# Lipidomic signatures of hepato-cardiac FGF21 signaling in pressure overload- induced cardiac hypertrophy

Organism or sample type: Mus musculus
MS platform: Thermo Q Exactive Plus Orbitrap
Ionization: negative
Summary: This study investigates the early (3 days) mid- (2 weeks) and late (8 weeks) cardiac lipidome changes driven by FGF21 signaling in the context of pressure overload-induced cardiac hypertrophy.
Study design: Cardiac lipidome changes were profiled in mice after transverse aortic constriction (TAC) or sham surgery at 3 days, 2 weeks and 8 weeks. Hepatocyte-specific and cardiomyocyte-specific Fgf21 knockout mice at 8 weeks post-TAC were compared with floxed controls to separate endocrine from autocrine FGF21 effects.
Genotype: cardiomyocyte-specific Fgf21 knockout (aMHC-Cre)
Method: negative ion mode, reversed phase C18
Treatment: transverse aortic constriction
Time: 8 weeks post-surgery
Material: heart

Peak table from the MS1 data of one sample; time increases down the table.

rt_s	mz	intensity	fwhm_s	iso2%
391	936.4546	1.8e5	9	-
391	547.0215	9.5e4	31	-
391	726.6457	8.7e4	7	-
391	597.0183	6.9e4	5	-
392	886.4552	2.6e5	7	-
392	206.8497	1.4e5	10	-
392	193.9256	9.5e4	8	-
392	541.0501	6.7e4	8	-
393	905.4469	2.2e5	11	-
393	744.5640	2.2e5	6	-
393	186.1123	1.5e5	4	-
393	845.4488	1.5e5	9	-
393	281.2484	1.3e5	6	-
393	832.5505	1.3e5	10	-
393	212.9969	9.3e4	12	-
393	152.9956	8.3e4	36	-
393	497.0247	7.6e4	33	-
394	919.3997	3.2e5	5	86
394	927.4013	2.3e5	8	-
394	743.5416	2.1e5	3	-
394	298.1562	1.1e5	15	-
395	906.5511	1.5e5	9	-
395	229.0087	1.5e5	12	-
395	641.0444	1.1e5	6	-
395	186.9977	1.1e5	45	-
395	363.0289	1.0e5	12	-
395	775.5335	9.7e4	7	-
395	453.0186	7.8e4	30	-
395	549.0377	7.8e4	13	-
395	545.0248	7.4e4	17	-
395	705.0577	7.1e4	7	-
395	437.0233	7.0e4	35	-
395	774.5450	3.6e5	6	-
395	824.5375	1.6e5	6	-
395	279.2327	1.3e5	5	-
395	756.5184	1.1e5	5	-
395	233.0037	9.9e4	42	-
395	527.0347	8.8e4	15	-
395	284.9998	8.1e4	20	-
395	507.0279	8.0e4	17	-
396	868.5352	3.2e5	10	-
396	916.5384	3.1e5	9	-
396	864.4411	2.3e5	7	-
396	949.5455	1.2e5	5	-
396	743.5211	1.2e5	8	-
396	369.0361	7.5e4	31	-
396	319.0021	6.5e4	14	-
397	819.5517	2.5e5	10	-
397	793.5360	1.7e5	7	-
397	764.5450	8.6e4	5	-
397	559.0409	8.3e4	25	-
397	950.4915	1.6e5	10	-
397	948.5432	1.1e5	10	-
397	535.0219	1.0e5	20	-
397	447.0277	7.8e4	33	-
397	599.0342	6.8e4	15	-
398	917.5415	1.7e5	12	-
398	224.8796	1.3e5	31	-
398	679.0593	6.4e4	10	-
399	820.5544	1.6e5	9	-
399	273.0168	8.5e4	34	-
399	794.5286	8.0e4	5	-
399	219.0043	6.0e4	32	-
400	233.9302	8.3e4	21	-
400	852.4754	6.9e4	6	-
400	358.9971	6.0e4	10	-
401	951.4905	2.5e5	10	-
401	236.9298	1.2e5	33	-
401	234.9291	8.4e4	22	-
401	495.0288	6.1e4	28	-
401	331.0220	6.0e4	11	-
402	204.9395	4.3e5	31	-
402	198.9408	2.9e5	32	-
402	206.9416	1.8e5	27	-
402	696.4978	1.3e5	6	-
402	688.4928	1.1e5	7	-
402	383.0154	1.0e5	8	-
402	433.0119	8.4e4	35	-
402	175.8876	8.4e4	28	-
402	349.0132	7.6e4	31	-
402	845.5986	6.8e4	9	-
402	543.0464	6.6e4	29	-
402	429.0368	6.5e4	8	-
404	708.4982	1.5e5	7	-
404	341.0042	8.9e4	9	-
404	245.0040	8.7e4	18	-
404	399.0098	6.8e4	8	-
404	474.2862	6.7e4	29	-
404	172.0967	3.2e5	9	-
404	894.5502	8.8e4	11	-
404	469.0296	8.4e4	29	-
404	643.0405	7.2e4	20	-
404	220.9836	6.6e4	24	-
405	567.0283	6.8e4	7	-
405	483.0087	6.0e4	18	-
406	323.0135	1.1e5	30	-
406	805.5038	7.2e4	5	-
406	212.9972	7.2e4	16	-
406	417.0176	7.1e4	19	-
406	1026.4260	6.7e4	6	-
